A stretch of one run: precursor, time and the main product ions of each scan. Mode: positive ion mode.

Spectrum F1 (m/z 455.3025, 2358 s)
74.9681 [0.046]
196.2053 [0.064]
204.1134 [0.612]
206.1893 [0.051]
224.2006 [0.332]
232.1082 [1.000]
301.9037 [0.042]
319.6615 [0.045]
327.1474 [0.041]
407.8376 [0.048]
437.2961 [0.060]
455.3033 [0.857]

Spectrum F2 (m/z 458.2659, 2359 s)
161.0711 [0.627]
175.0869 [0.298]
177.0661 [1.000]
201.0666 [0.138]
230.0462 [0.051]
238.1809 [0.330]
247.0723 [0.147]
264.1956 [0.300]
280.1923 [0.048]
408.2281 [0.433]
440.2557 [0.060]

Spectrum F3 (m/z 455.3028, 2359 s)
111.9909 [0.042]
204.1128 [0.528]
224.2009 [0.337]
232.1084 [1.000]
413.9953 [0.057]
455.3017 [0.946]

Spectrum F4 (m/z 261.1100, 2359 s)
77.0015 [0.089]
231.0673 [0.080]
233.0809 [0.650]
237.9083 [0.472]
243.0662 [0.126]
255.9202 [0.100]
261.1102 [1.000]

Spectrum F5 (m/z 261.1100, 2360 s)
81.9534 [0.055]
152.9599 [0.050]
233.0815 [0.355]
237.9086 [0.490]
255.9194 [0.072]
261.1096 [1.000]

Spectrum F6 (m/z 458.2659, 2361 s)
161.0711 [0.613]
175.0872 [0.265]
177.0659 [1.000]
201.0652 [0.105]
230.0456 [0.103]
238.1802 [0.288]
247.0716 [0.148]
264.1958 [0.281]
380.2357 [0.042]
408.2285 [0.443]
440.2537 [0.105]
458.2644 [0.054]

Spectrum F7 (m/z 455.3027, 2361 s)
196.2072 [0.059]
204.1128 [0.423]
224.2011 [0.269]
232.1080 [1.000]
455.3027 [0.659]

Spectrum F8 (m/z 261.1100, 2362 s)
203.1321 [0.053]
233.0809 [0.325]
237.9090 [0.413]
261.1097 [1.000]

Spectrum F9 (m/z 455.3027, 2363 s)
96.0580 [0.042]
145.9345 [0.050]
146.8934 [0.041]
177.1454 [0.048]
188.1075 [0.048]
196.2056 [0.087]
204.1136 [0.624]
224.2005 [0.322]
232.1084 [1.000]
388.1592 [0.060]
427.3045 [0.056]
455.3012 [0.899]

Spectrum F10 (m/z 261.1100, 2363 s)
51.9318 [0.036]
59.0460 [0.039]
86.9703 [0.046]
120.0612 [0.050]
233.0815 [0.214]
234.2282 [0.048]
237.9089 [0.271]
255.9189 [0.073]
261.1100 [1.000]

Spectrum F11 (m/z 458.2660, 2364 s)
82.1159 [0.046]
161.0710 [0.725]
175.0867 [0.367]
176.0710 [0.042]
177.0661 [1.000]
201.0666 [0.186]
230.0463 [0.054]
238.1797 [0.464]
247.0723 [0.183]
264.1961 [0.420]
380.2320 [0.047]
408.2276 [0.549]
440.2550 [0.129]

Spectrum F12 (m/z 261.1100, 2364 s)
156.1903 [0.052]
168.8316 [0.047]
183.1815 [0.052]
233.0804 [0.115]
237.9091 [0.266]
255.9192 [0.066]
261.1100 [1.000]

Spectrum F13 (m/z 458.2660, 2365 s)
161.0710 [0.890]
175.0865 [0.434]
177.0660 [1.000]
201.0670 [0.150]
230.0456 [0.074]
238.1803 [0.466]
247.0711 [0.125]
264.1959 [0.338]
408.2292 [0.510]
422.2482 [0.043]
440.2556 [0.152]
458.2668 [0.072]

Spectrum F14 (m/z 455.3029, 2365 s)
156.8174 [0.047]
196.2063 [0.081]
204.1133 [0.561]
206.1908 [0.045]
209.8178 [0.052]
224.2006 [0.339]
232.1085 [1.000]
455.3033 [0.973]

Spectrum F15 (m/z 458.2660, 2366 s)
161.0710 [0.721]
175.0869 [0.241]
177.0661 [1.000]
201.0665 [0.117]
230.0461 [0.061]
238.1807 [0.390]
247.0705 [0.122]
264.1966 [0.388]
280.1932 [0.044]
380.2362 [0.047]
408.2284 [0.489]
440.2560 [0.047]

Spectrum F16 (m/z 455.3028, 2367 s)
157.0884 [0.044]
196.2060 [0.077]
204.1133 [0.506]
224.2008 [0.349]
232.1079 [0.938]
386.9030 [0.048]
455.3032 [1.000]

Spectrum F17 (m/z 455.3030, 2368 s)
196.2053 [0.079]
204.1136 [0.530]
224.2022 [0.313]
232.1081 [1.000]
279.8077 [0.042]
283.8105 [0.041]
455.3022 [0.883]

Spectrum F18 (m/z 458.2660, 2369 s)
161.0711 [0.557]
175.0870 [0.274]
176.0710 [0.046]
177.0660 [1.000]
201.0659 [0.110]
230.0450 [0.057]
238.1804 [0.311]
247.0719 [0.143]
264.1957 [0.271]
408.2280 [0.519]
440.2562 [0.135]

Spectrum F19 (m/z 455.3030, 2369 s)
66.9343 [0.040]
116.0342 [0.041]
196.2061 [0.060]
204.1136 [0.476]
224.2008 [0.306]
232.1084 [0.909]
344.2498 [0.043]
388.8860 [0.044]
437.2903 [0.058]
455.3022 [1.000]

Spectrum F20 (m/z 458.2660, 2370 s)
161.0711 [0.667]
175.0871 [0.259]
176.0708 [0.044]
177.0659 [1.000]
201.0670 [0.172]
230.0448 [0.071]
238.1802 [0.367]
247.0720 [0.155]
264.1953 [0.327]
408.2284 [0.461]
422.2457 [0.048]
440.2566 [0.066]

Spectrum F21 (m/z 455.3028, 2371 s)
183.1674 [0.043]
196.2063 [0.057]
204.1137 [0.525]
224.2011 [0.366]
232.1081 [1.000]
437.2946 [0.057]
455.3026 [0.969]

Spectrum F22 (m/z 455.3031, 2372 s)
196.2067 [0.064]
204.1133 [0.481]
220.7529 [0.047]
224.2010 [0.268]
232.1079 [1.000]
437.2901 [0.042]
455.3024 [0.856]

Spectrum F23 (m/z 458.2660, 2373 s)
161.0711 [0.744]
175.0863 [0.282]
177.0659 [1.000]
201.0664 [0.131]
230.0462 [0.067]
238.1805 [0.344]
247.0721 [0.206]
264.1961 [0.296]
408.2288 [0.445]
440.2567 [0.054]

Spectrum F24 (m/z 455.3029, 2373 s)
196.2068 [0.046]
204.1136 [0.476]
224.2002 [0.322]
232.1081 [1.000]
278.3425 [0.052]
419.8778 [0.042]
455.3026 [0.905]

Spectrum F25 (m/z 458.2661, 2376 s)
161.0710 [0.739]
175.0868 [0.229]
177.0661 [1.000]
201.0673 [0.145]
212.2019 [0.040]
230.0458 [0.064]
238.1799 [0.342]
247.0715 [0.195]
264.1951 [0.241]
280.1910 [0.054]
408.2278 [0.461]
440.2574 [0.121]

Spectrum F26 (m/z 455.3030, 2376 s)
119.9127 [0.043]
196.2062 [0.107]
201.0026 [0.049]
204.1131 [0.477]
224.2008 [0.346]
232.1080 [1.000]
291.1424 [0.051]
369.6543 [0.052]
437.2907 [0.080]
455.3026 [0.903]

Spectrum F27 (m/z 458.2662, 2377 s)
161.0711 [0.678]
175.0868 [0.172]
177.0661 [1.000]
201.0663 [0.124]
202.0508 [0.043]
230.0448 [0.043]
238.1806 [0.415]
247.0721 [0.186]
264.1958 [0.282]
408.2276 [0.472]
440.2558 [0.119]

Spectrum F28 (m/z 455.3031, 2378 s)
64.9075 [0.046]
94.9622 [0.042]
139.1831 [0.041]
196.2075 [0.065]
204.1131 [0.392]
224.2011 [0.296]
232.1080 [1.000]
338.8008 [0.040]
455.3024 [0.701]

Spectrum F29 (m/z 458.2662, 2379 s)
161.0713 [0.587]
175.0868 [0.281]
176.0707 [0.056]
177.0660 [1.000]
201.0661 [0.107]
230.0447 [0.106]
238.1796 [0.299]
247.0711 [0.160]
264.1959 [0.303]
408.2295 [0.359]
422.2421 [0.054]
440.2540 [0.056]

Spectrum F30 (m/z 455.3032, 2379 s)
81.8864 [0.048]
196.2069 [0.049]
200.9178 [0.048]
201.2052 [0.052]
204.1133 [0.544]
224.2011 [0.332]
232.1078 [0.951]
437.2911 [0.062]
446.1324 [0.052]
455.3034 [1.000]

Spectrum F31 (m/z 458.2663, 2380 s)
161.0712 [0.655]
175.0868 [0.265]
177.0661 [1.000]
201.0666 [0.144]
238.1803 [0.372]
247.0723 [0.129]
264.1952 [0.354]
280.1903 [0.045]
408.2291 [0.508]
440.2570 [0.066]
458.2651 [0.043]

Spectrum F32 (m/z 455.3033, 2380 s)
66.9955 [0.041]
93.1100 [0.042]
196.2083 [0.062]
204.1132 [0.370]
224.2008 [0.329]
232.1083 [1.000]
266.7858 [0.046]
278.2770 [0.049]
437.2907 [0.051]
455.3022 [0.618]

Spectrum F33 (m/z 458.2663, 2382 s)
161.0711 [0.567]
175.0868 [0.270]
177.0660 [1.000]
201.0671 [0.137]
230.0452 [0.043]
238.1794 [0.360]
247.0728 [0.143]
264.1956 [0.297]
408.2279 [0.424]
440.2576 [0.060]

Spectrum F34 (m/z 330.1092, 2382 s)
68.0505 [0.049]
203.0458 [0.044]
210.0666 [0.051]
231.0394 [0.117]
238.0611 [0.140]
249.0507 [0.678]
266.0561 [0.056]
270.0874 [1.000]
316.0923 [0.110]

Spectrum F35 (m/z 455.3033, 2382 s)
57.0360 [0.050]
57.0391 [0.047]
87.0729 [0.056]
120.8428 [0.053]
196.2058 [0.100]
204.1136 [0.497]
224.2015 [0.228]
232.1082 [1.000]
409.7148 [0.062]
437.2896 [0.087]
455.3029 [0.884]

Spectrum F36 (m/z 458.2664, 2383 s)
161.0711 [0.562]
175.0868 [0.299]
177.0659 [1.000]
201.0664 [0.119]
230.0448 [0.043]
238.1810 [0.364]
247.0717 [0.116]
264.1965 [0.293]
408.2290 [0.377]
440.2528 [0.068]

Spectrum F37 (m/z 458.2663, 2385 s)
71.8808 [0.046]
161.0710 [0.699]
175.0868 [0.290]
177.0658 [1.000]
201.0659 [0.069]
230.0460 [0.079]
238.1803 [0.406]
247.0708 [0.189]
264.1963 [0.312]
408.2275 [0.472]
440.2538 [0.095]

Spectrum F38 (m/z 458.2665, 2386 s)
161.0712 [0.589]
175.0868 [0.248]
177.0660 [1.000]
201.0659 [0.058]
221.1628 [0.043]
230.0459 [0.065]
238.1801 [0.327]
247.0726 [0.066]
264.1961 [0.304]
380.2298 [0.043]
408.2281 [0.432]
440.2567 [0.049]

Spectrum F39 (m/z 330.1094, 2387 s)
68.0505 [0.044]
210.0671 [0.041]
231.0398 [0.166]
238.0615 [0.137]
249.0507 [0.743]
266.0566 [0.043]
270.0874 [1.000]
316.0920 [0.059]

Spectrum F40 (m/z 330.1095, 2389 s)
68.0506 [0.055]
210.0667 [0.042]
231.0407 [0.124]
238.0616 [0.123]
249.0508 [0.689]
266.0557 [0.052]
270.0874 [1.000]
298.0837 [0.047]
316.0924 [0.069]

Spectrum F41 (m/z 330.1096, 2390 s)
68.0504 [0.052]
210.0663 [0.056]
231.0396 [0.135]
238.0608 [0.132]
249.0507 [0.775]
266.0560 [0.071]
270.0875 [1.000]
316.0929 [0.065]

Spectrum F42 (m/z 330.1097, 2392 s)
68.0508 [0.054]
210.0672 [0.057]
231.0400 [0.130]
238.0608 [0.124]
249.0507 [0.678]
266.0572 [0.061]
270.0872 [1.000]
316.0937 [0.103]

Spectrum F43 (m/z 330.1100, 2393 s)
210.0666 [0.067]
231.0396 [0.133]
238.0609 [0.114]
249.0507 [0.732]
270.0873 [1.000]
316.0929 [0.093]

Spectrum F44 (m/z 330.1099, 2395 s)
231.0407 [0.117]
237.9095 [0.058]
238.0617 [0.143]
249.0508 [0.826]
266.0544 [0.045]
270.0874 [1.000]
316.0945 [0.109]

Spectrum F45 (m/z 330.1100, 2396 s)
68.0504 [0.041]
231.0398 [0.136]
237.9084 [0.060]
238.0608 [0.076]
249.0508 [0.720]
270.0875 [1.000]
316.0922 [0.043]

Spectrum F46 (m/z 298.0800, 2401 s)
79.1001 [0.053]
90.9161 [0.054]
103.0610 [0.061]
118.8622 [0.053]
134.9016 [0.067]
228.8895 [0.066]
243.0911 [0.120]
252.0780 [0.124]
261.1026 [0.102]
280.0715 [1.000]
298.0842 [0.361]

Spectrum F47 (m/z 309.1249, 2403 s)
53.9253 [0.042]
245.0485 [0.096]
291.1118 [0.403]
296.2861 [0.059]
309.1233 [1.000]

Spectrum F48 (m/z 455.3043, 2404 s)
50.9805 [0.050]
107.8752 [0.055]
120.0047 [0.062]
196.2064 [0.086]
204.1132 [0.451]
224.2016 [0.258]
232.1085 [1.000]
250.2259 [0.056]
437.2917 [0.086]
455.3042 [0.723]

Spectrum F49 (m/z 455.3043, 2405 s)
190.0970 [0.047]
196.2057 [0.057]
204.1131 [0.543]
224.2013 [0.192]
232.1083 [1.000]
313.2324 [0.045]
427.3096 [0.058]
437.2925 [0.060]
455.3026 [0.881]

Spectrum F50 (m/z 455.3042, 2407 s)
196.2068 [0.101]
204.1134 [0.590]
224.2008 [0.292]
232.1084 [1.000]
455.3024 [0.736]

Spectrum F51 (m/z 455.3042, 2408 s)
196.2065 [0.094]
204.1135 [0.506]
224.2007 [0.254]
232.1084 [1.000]
437.2915 [0.045]
455.3024 [0.643]

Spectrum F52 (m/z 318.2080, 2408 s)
63.9059 [0.055]
71.0834 [0.051]
163.1124 [0.302]
214.2334 [0.072]
241.1595 [0.067]
258.1852 [1.000]
283.2041 [0.056]
286.1797 [0.436]
318.2060 [0.594]

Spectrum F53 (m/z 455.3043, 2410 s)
196.2066 [0.130]
204.1134 [0.503]
224.2010 [0.270]
232.1079 [1.000]
455.3026 [0.754]

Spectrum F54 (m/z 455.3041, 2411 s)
196.2071 [0.093]
204.1134 [0.582]
224.2009 [0.265]
232.1082 [1.000]
455.3026 [0.810]

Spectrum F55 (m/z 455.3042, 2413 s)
190.0975 [0.042]
196.2067 [0.085]
204.1131 [0.556]
224.2013 [0.321]
232.1082 [1.000]
455.3026 [0.662]

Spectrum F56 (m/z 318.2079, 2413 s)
105.9470 [0.041]
145.1011 [0.053]
163.1117 [0.239]
188.1072 [0.069]
202.1228 [0.087]
230.1176 [0.047]
241.1577 [0.060]
258.1855 [1.000]
276.0416 [0.044]
286.1798 [0.406]
309.0623 [0.048]
318.2063 [0.768]

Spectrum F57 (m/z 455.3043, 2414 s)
196.2064 [0.075]
204.1134 [0.513]
224.2013 [0.284]
232.1083 [1.000]
455.3033 [0.733]

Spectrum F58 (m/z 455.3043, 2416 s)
196.2070 [0.116]
204.1133 [0.540]
224.2007 [0.315]
232.1084 [1.000]
427.3080 [0.049]
455.3029 [0.755]

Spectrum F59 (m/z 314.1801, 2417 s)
51.0089 [0.054]
134.0964 [0.773]
174.0226 [0.135]
176.1437 [0.368]
190.1598 [0.098]
198.1293 [0.069]
217.9751 [0.081]
233.2136 [1.000]
259.0625 [0.117]
304.0203 [0.073]
314.1778 [0.156]

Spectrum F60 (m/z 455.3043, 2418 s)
196.2059 [0.100]
204.1131 [0.487]
224.2005 [0.281]
232.1082 [1.000]
455.3036 [0.716]

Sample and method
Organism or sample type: Streptomyces coelicolor
MS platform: Diones UltiMate 3000
Preparation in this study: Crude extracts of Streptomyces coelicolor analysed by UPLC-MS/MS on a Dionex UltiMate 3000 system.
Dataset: Streptomyces data August 2019
Tags: Streptomyces
MassIVE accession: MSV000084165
